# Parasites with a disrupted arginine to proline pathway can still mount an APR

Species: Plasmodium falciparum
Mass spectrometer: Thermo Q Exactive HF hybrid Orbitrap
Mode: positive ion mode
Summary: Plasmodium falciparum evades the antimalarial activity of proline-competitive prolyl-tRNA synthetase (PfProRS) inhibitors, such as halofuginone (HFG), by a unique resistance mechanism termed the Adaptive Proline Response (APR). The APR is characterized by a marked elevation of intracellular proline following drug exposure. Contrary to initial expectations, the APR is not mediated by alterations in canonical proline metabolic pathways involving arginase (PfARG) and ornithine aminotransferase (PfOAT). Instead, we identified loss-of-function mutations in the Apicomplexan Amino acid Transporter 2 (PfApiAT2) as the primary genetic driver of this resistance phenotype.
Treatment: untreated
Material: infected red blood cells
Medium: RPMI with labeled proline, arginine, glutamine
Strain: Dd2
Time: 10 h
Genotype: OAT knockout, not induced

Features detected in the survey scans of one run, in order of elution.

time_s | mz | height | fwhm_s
396 | 264.195 | 1.4e6 | 5
396 | 118.065 | 7.4e5 | 2
396 | 194.115 | 5.6e5 | 2
396 | 165.113 | 1.3e6 | 4
396 | 163.133 | 5.3e5 | 2
396 | 172.133 | 4.7e5 | 2
397 | 124.087 | 3.9e6 | 2
397 | 130.159 | 1.0e6 | 4
397 | 100.112 | 8.2e5 | 6
397 | 74.096 | 8.0e5 | 2
397 | 139.123 | 6.4e5 | 6
397 | 116.107 | 4.8e5 | 10
397 | 141.000 | 6.1e5 | 2
397 | 124.087 | 4.1e6 | 1
397 | 101.071 | 9.5e5 | 7
397 | 143.118 | 8.0e5 | 2
397 | 163.133 | 5.2e5 | 2
398 | 118.065 | 6.3e5 | 2
398 | 194.154 | 4.1e5 | 3
398 | 155.154 | 5.2e5 | 4
399 | 124.087 | 3.7e6 | 3
399 | 100.076 | 3.1e6 | 1
399 | 172.133 | 5.1e5 | 3
399 | 792.588 | 4.3e5 | 4
399 | 143.118 | 6.8e5 | 3
399 | 100.075 | 3.2e6 | 3
399 | 187.225 | 1.3e6 | 3
399 | 118.065 | 5.9e5 | 2
400 | 766.572 | 1.7e6 | 3
400 | 794.604 | 8.5e5 | 5
400 | 796.583 | 1.5e6 | 4
400 | 184.073 | 8.6e5 | 2
400 | 796.619 | 6.2e5 | 3
400 | 752.557 | 4.7e5 | 3
401 | 102.128 | 7.7e5 | 13
401 | 114.066 | 5.0e5 | 4
401 | 86.950 | 7.4e5 | 2
401 | 770.604 | 4.0e5 | 4
402 | 100.075 | 2.6e6 | 4
402 | 188.070 | 5.3e5 | 1
402 | 772.620 | 4.9e5 | 4
402 | 86.950 | 9.9e5 | 4
402 | 794.567 | 8.6e5 | 4
402 | 87.398 | 8.4e5 | 1
402 | 87.622 | 7.6e5 | 1
402 | 86.951 | 6.0e5 | 4
402 | 87.062 | 4.7e5 | 4
402 | 124.087 | 2.5e6 | 4
403 | 205.097 | 1.0e6 | 2
403 | 102.128 | 8.6e5 | 4
403 | 768.589 | 8.1e5 | 3
403 | 101.071 | 5.7e5 | 4
403 | 87.734 | 6.9e5 | 1
403 | 188.070 | 6.4e5 | 2
403 | 744.589 | 2.4e6 | 3
403 | 742.573 | 9.7e5 | 4
403 | 778.536 | 5.9e5 | 3
403 | 798.599 | 5.8e5 | 4
403 | 768.552 | 5.1e5 | 4
403 | 87.623 | 2.0e6 | 3
403 | 87.399 | 2.0e6 | 3
404 | 141.000 | 5.9e5 | 7
404 | 87.622 | 2.4e6 | 2
404 | 87.398 | 2.0e6 | 2
404 | 428.372 | 2.0e6 | 3
404 | 87.734 | 1.1e6 | 3
404 | 87.174 | 9.8e5 | 2
404 | 87.510 | 9.8e5 | 2
404 | 197.151 | 6.4e5 | 3
404 | 87.735 | 6.2e5 | 3
404 | 87.511 | 5.8e5 | 2
404 | 196.648 | 5.2e5 | 3
404 | 87.286 | 4.8e5 | 4
404 | 84.508 | 1.6e6 | 1
405 | 87.174 | 1.0e6 | 2
405 | 730.573 | 9.3e5 | 3
405 | 86.065 | 4.4e5 | 3
406 | 186.221 | 3.4e6 | 3
406 | 87.622 | 1.2e6 | 2
406 | 760.622 | 7.1e5 | 2
406 | 770.567 | 1.1e6 | 5
407 | 84.619 | 3.4e6 | 2
407 | 190.395 | 9.9e5 | 4
407 | 190.144 | 2.0e6 | 3
407 | 761.545 | 7.3e5 | 3
407 | 190.146 | 1.9e6 | 2
408 | 84.620 | 3.2e6 | 3
408 | 100.075 | 2.1e6 | 1
408 | 84.284 | 2.2e6 | 1
408 | 190.146 | 1.6e6 | 2
408 | 84.731 | 9.9e5 | 4
408 | 84.731 | 8.3e5 | 4
408 | 190.397 | 7.5e5 | 4
408 | 189.643 | 4.2e5 | 4
408 | 84.619 | 3.4e6 | 3
408 | 84.395 | 9.4e5 | 4
408 | 189.640 | 5.5e5 | 4
408 | 82.950 | 5.9e5 | 4
408 | 82.951 | 4.0e5 | 4
409 | 184.073 | 3.2e6 | 9
409 | 84.285 | 1.3e6 | 2
409 | 755.538 | 7.0e5 | 7
409 | 744.553 | 3.3e6 | 4
409 | 750.590 | 5.9e5 | 3
409 | 186.221 | 3.4e6 | 2
409 | 84.284 | 1.6e6 | 2
410 | 198.185 | 3.3e6 | 3
410 | 749.587 | 2.3e6 | 4
410 | 81.394 | 1.3e6 | 4
410 | 81.505 | 5.4e5 | 3
410 | 81.618 | 1.7e6 | 4
410 | 81.393 | 1.7e6 | 4
410 | 754.535 | 1.4e6 | 7
410 | 81.729 | 1.2e6 | 3
410 | 81.729 | 8.3e5 | 3
410 | 81.505 | 7.4e5 | 4
410 | 183.640 | 6.7e5 | 4
410 | 183.643 | 5.2e5 | 4
410 | 748.619 | 4.6e5 | 4
410 | 183.136 | 4.6e5 | 4
410 | 196.169 | 2.8e6 | 1
410 | 81.617 | 2.8e6 | 4
410 | 728.521 | 2.0e6 | 4
410 | 719.540 | 1.5e6 | 3
410 | 742.536 | 7.6e5 | 6
411 | 101.071 | 6.4e5 | 4
411 | 258.169 | 5.1e5 | 5
411 | 718.537 | 3.3e6 | 4
411 | 729.524 | 1.0e6 | 4
411 | 774.563 | 8.0e5 | 5
412 | 78.503 | 6.0e5 | 3
412 | 78.503 | 4.2e5 | 3
413 | 198.185 | 4.1e6 | 3
413 | 702.505 | 7.1e5 | 3
413 | 726.504 | 5.0e5 | 3
413 | 775.566 | 3.9e5 | 6
413 | 166.086 | 7.2e5 | 1
413 | 130.159 | 4.0e5 | 5
413 | 124.087 | 2.6e6 | 6
413 | 692.521 | 1.3e6 | 3
413 | 128.131 | 1.1e6 | 1
413 | 101.071 | 7.5e5 | 2
413 | 288.289 | 4.9e5 | 35
413 | 690.505 | 4.1e5 | 3
414 | 173.130 | 1.5e6 | 1
414 | 776.578 | 8.9e5 | 6
414 | 163.133 | 4.3e5 | 10
414 | 118.065 | 6.1e5 | 14
414 | 74.096 | 4.5e5 | 5
414 | 216.085 | 1.0e6 | 2
415 | 778.594 | 6.6e5 | 4
415 | 129.134 | 4.9e5 | 1
415 | 173.130 | 3.9e6 | 1
415 | 175.140 | 3.6e6 | 1
415 | 196.169 | 3.2e6 | 4
415 | 678.505 | 1.7e6 | 4
415 | 118.065 | 5.9e5 | 3
415 | 120.081 | 5.0e5 | 4
415 | 166.086 | 2.0e6 | 2
415 | 676.489 | 4.5e5 | 4
416 | 218.100 | 4.2e5 | 2
416 | 166.086 | 1.8e6 | 1
416 | 127.125 | 1.8e6 | 1
416 | 100.075 | 2.9e6 | 9
416 | 763.601 | 4.3e5 | 7
417 | 84.509 | 4.9e5 | 5
417 | 124.087 | 1.8e6 | 2
417 | 158.027 | 1.5e6 | 5
418 | 166.086 | 9.5e5 | 2
418 | 141.000 | 6.5e5 | 3
418 | 138.128 | 4.7e5 | 6
418 | 197.173 | 4.5e5 | 9
418 | 250.180 | 9.8e5 | 5
418 | 130.159 | 4.9e5 | 4
418 | 163.133 | 4.5e5 | 2
418 | 101.071 | 9.9e5 | 3
419 | 100.075 | 3.1e6 | 4
419 | 163.133 | 4.8e5 | 2
420 | 231.170 | 6.4e5 | 4
420 | 118.065 | 5.7e5 | 1
420 | 196.169 | 3.4e6 | 7
420 | 182.081 | 7.8e5 | 1
421 | 187.225 | 7.8e5 | 2
421 | 118.065 | 6.2e5 | 3
421 | 124.087 | 2.2e6 | 3
421 | 101.071 | 1.0e6 | 4
422 | 100.075 | 2.9e6 | 3
422 | 158.027 | 1.6e6 | 5
422 | 216.085 | 1.0e6 | 8
422 | 141.000 | 5.7e5 | 3
422 | 124.087 | 2.4e6 | 1
422 | 182.081 | 1.4e6 | 2
422 | 74.096 | 7.2e5 | 4
422 | 365.277 | 6.8e5 | 4
422 | 343.295 | 8.2e5 | 4
422 | 704.484 | 5.4e5 | 5
423 | 124.087 | 2.3e6 | 1
423 | 644.425 | 7.2e5 | 4
424 | 100.076 | 2.3e6 | 1
424 | 130.159 | 5.2e5 | 2
424 | 163.133 | 5.5e5 | 4
424 | 124.087 | 2.0e6 | 3
424 | 141.000 | 5.2e5 | 3
425 | 100.075 | 2.6e6 | 2
425 | 130.159 | 4.7e5 | 1
425 | 152.107 | 9.0e5 | 4
426 | 100.075 | 2.8e6 | 2
426 | 163.133 | 5.1e5 | 2
426 | 130.159 | 4.8e5 | 4
426 | 197.173 | 4.3e5 | 5
426 | 100.075 | 2.6e6 | 2
426 | 187.225 | 6.2e5 | 1
426 | 196.169 | 3.3e6 | 7
426 | 124.087 | 1.2e6 | 2
427 | 132.102 | 5.6e5 | 1
427 | 163.133 | 4.7e5 | 2
428 | 678.468 | 2.7e6 | 4
428 | 184.073 | 1.4e6 | 4
428 | 700.451 | 6.5e5 | 4
428 | 799.667 | 4.1e5 | 4
428 | 100.075 | 2.9e6 | 3
428 | 158.027 | 1.4e6 | 4
429 | 787.667 | 3.4e6 | 4
429 | 785.651 | 2.6e6 | 4
429 | 132.102 | 2.4e6 | 2
429 | 101.071 | 7.0e5 | 5
429 | 163.133 | 4.9e5 | 1
429 | 698.435 | 4.8e5 | 4
429 | 197.173 | 4.1e5 | 2
430 | 124.087 | 1.0e6 | 2
430 | 141.000 | 5.1e5 | 2
430 | 130.159 | 4.1e5 | 1
430 | 86.096 | 7.8e5 | 2
430 | 118.065 | 5.9e5 | 8
430 | 132.102 | 2.5e6 | 1
430 | 676.453 | 1.7e6 | 5
431 | 100.075 | 2.8e6 | 3
431 | 158.027 | 1.5e6 | 2
431 | 216.085 | 1.0e6 | 3
431 | 141.000 | 5.4e5 | 2
431 | 163.133 | 4.6e5 | 3
431 | 74.096 | 1.7e6 | 3
431 | 759.636 | 8.8e5 | 5
431 | 101.071 | 4.9e5 | 2
432 | 197.173 | 4.4e5 | 2
432 | 130.159 | 4.7e5 | 1
432 | 118.065 | 5.7e5 | 3
432 | 144.982 | 4.0e5 | 25
433 | 158.027 | 1.5e6 | 3
433 | 664.454 | 9.3e5 | 6
433 | 733.621 | 9.1e5 | 4
433 | 146.165 | 8.0e5 | 5
433 | 757.620 | 6.3e5 | 4
433 | 216.085 | 9.9e5 | 2
434 | 124.087 | 9.9e5 | 4
434 | 74.096 | 3.4e6 | 3
435 | 146.165 | 8.6e5 | 3
435 | 150.058 | 4.3e5 | 4
435 | 74.096 | 3.0e6 | 1
435 | 216.085 | 1.0e6 | 3
435 | 118.065 | 6.3e5 | 5
435 | 141.000 | 5.9e5 | 3
435 | 666.433 | 1.4e6 | 3
435 | 672.420 | 1.2e6 | 5
435 | 318.166 | 5.2e5 | 23
435 | 130.159 | 5.2e5 | 7
436 | 74.096 | 3.1e6 | 5
436 | 279.093 | 6.8e5 | 33
436 | 731.605 | 3.4e6 | 4
436 | 196.169 | 3.3e6 | 4
436 | 194.115 | 4.1e5 | 10
436 | 100.075 | 2.9e6 | 4
436 | 132.102 | 2.1e6 | 2
436 | 753.586 | 4.3e5 | 6
437 | 146.165 | 8.5e5 | 6
437 | 706.592 | 7.7e5 | 4
437 | 197.173 | 4.7e5 | 7
437 | 132.102 | 2.5e6 | 1
437 | 86.096 | 9.5e5 | 3
438 | 163.133 | 4.9e5 | 5
438 | 194.154 | 3.9e5 | 4
438 | 158.027 | 1.6e6 | 6
438 | 729.589 | 1.3e6 | 5
439 | 216.085 | 9.8e5 | 6
439 | 184.073 | 1.1e6 | 2
440 | 717.589 | 7.1e5 | 4
440 | 163.133 | 5.0e5 | 2
440 | 260.124 | 4.9e5 | 5
440 | 141.000 | 5.7e5 | 6
441 | 636.422 | 2.6e6 | 4
441 | 184.073 | 1.7e6 | 3
441 | 78.173 | 1.0e6 | 3
441 | 658.404 | 6.5e5 | 4
441 | 78.174 | 6.4e5 | 4
441 | 118.065 | 5.7e5 | 4
441 | 726.057 | 4.5e5 | 4
441 | 78.285 | 4.3e5 | 4
442 | 187.225 | 8.5e5 | 4
442 | 130.159 | 4.3e5 | 4
442 | 100.075 | 2.7e6 | 6
442 | 701.558 | 2.3e6 | 4
442 | 141.000 | 5.3e5 | 6
442 | 689.557 | 1.4e6 | 3
442 | 622.406 | 4.2e5 | 4
442 | 74.096 | 1.7e6 | 3
442 | 78.173 | 6.8e5 | 2
442 | 163.133 | 5.0e5 | 5
443 | 124.087 | 7.5e5 | 1
443 | 86.096 | 6.4e5 | 2
443 | 197.173 | 4.1e5 | 4
443 | 104.107 | 5.4e5 | 2
443 | 158.964 | 2.1e6 | 1
443 | 216.085 | 8.8e5 | 3
444 | 100.075 | 2.6e6 | 3
444 | 74.096 | 1.5e6 | 2
444 | 158.027 | 1.3e6 | 3
444 | 124.087 | 6.6e5 | 3
444 | 675.541 | 8.5e5 | 3
445 | 228.955 | 1.1e6 | 1
445 | 793.542 | 6.3e5 | 4
445 | 236.164 | 1.2e6 | 2
445 | 711.539 | 6.9e5 | 3
445 | 723.539 | 4.8e5 | 6
445 | 697.523 | 1.4e6 | 3
446 | 698.527 | 5.3e5 | 3
446 | 572.331 | 5.0e5 | 4
446 | 362.911 | 4.5e5 | 2
447 | 430.927 | 4.0e5 | 6
447 | 90.975 | 1.1e6 | 3
447 | 430.895 | 4.5e5 | 3
447 | 771.351 | 1.2e6 | 5
447 | 362.939 | 5.4e5 | 7
447 | 218.151 | 4.5e5 | 7
448 | 669.370 | 5.7e5 | 5
448 | 737.357 | 1.1e6 | 5
448 | 78.094 | 5.1e5 | 6
448 | 85.648 | 3.8e5 | 6
448 | 668.869 | 2.0e6 | 5
448 | 771.852 | 1.7e6 | 6
448 | 500.905 | 1.2e6 | 7
448 | 132.003 | 6.6e5 | 8
449 | 70.540 | 5.9e5 | 7
449 | 90.730 | 5.7e5 | 8
449 | 772.853 | 5.6e5 | 6
449 | 107.728 | 5.1e5 | 7
449 | 70.541 | 4.4e5 | 6
449 | 90.731 | 4.3e5 | 7
449 | 185.115 | 6.8e5 | 16
449 | 107.727 | 5.7e5 | 8
450 | 703.363 | 9.2e5 | 5
450 | 304.058 | 4.4e5 | 7
451 | 226.962 | 6.2e5 | 3
451 | 430.899 | 4.0e5 | 2
452 | 186.221 | 3.1e6 | 1
452 | 216.922 | 1.2e6 | 4
452 | 352.897 | 4.2e5 | 3
452 | 196.169 | 1.7e6 | 2
452 | 362.920 | 5.4e5 | 2
452 | 362.915 | 3.9e5 | 3
452 | 100.075 | 1.8e6 | 2
452 | 80.948 | 5.4e5 | 2
453 | 146.165 | 4.2e5 | 10
453 | 74.096 | 1.1e6 | 2
453 | 218.919 | 4.3e5 | 3
453 | 102.128 | 5.5e5 | 10
455 | 170.100 | 1.6e6 | 1
455 | 80.131 | 1.0e6 | 1
456 | 100.075 | 2.4e6 | 1
456 | 232.917 | 1.3e6 | 1
456 | 99.091 | 7.2e5 | 4
456 | 80.131 | 3.0e6 | 2
456 | 187.225 | 8.5e5 | 5
457 | 158.027 | 1.5e6 | 3
457 | 118.123 | 7.5e5 | 7
457 | 238.087 | 5.5e5 | 4
457 | 118.065 | 5.4e5 | 6
457 | 118.086 | 4.9e5 | 6
457 | 158.027 | 1.6e6 | 2
457 | 662.823 | 6.7e5 | 4
457 | 141.000 | 6.4e5 | 7
458 | 80.131 | 2.9e6 | 3
458 | 124.938 | 1.0e6 | 1
458 | 730.810 | 5.1e5 | 3
458 | 306.074 | 2.7e6 | 4
458 | 436.879 | 2.7e6 | 8
458 | 390.873 | 1.9e6 | 8
458 | 504.867 | 1.8e6 | 5
458 | 526.849 | 1.4e6 | 5
458 | 594.836 | 1.2e6 | 5
458 | 572.854 | 4.6e5 | 5
458 | 74.096 | 2.0e6 | 6
458 | 458.861 | 1.2e6 | 8
458 | 124.087 | 7.1e5 | 7
459 | 186.912 | 1.8e6 | 5
459 | 124.938 | 1.4e6 | 1
459 | 578.820 | 8.5e5 | 6
459 | 646.807 | 5.3e5 | 6
459 | 222.149 | 2.3e6 | 3
459 | 368.891 | 2.1e6 | 8
459 | 158.027 | 1.7e6 | 4
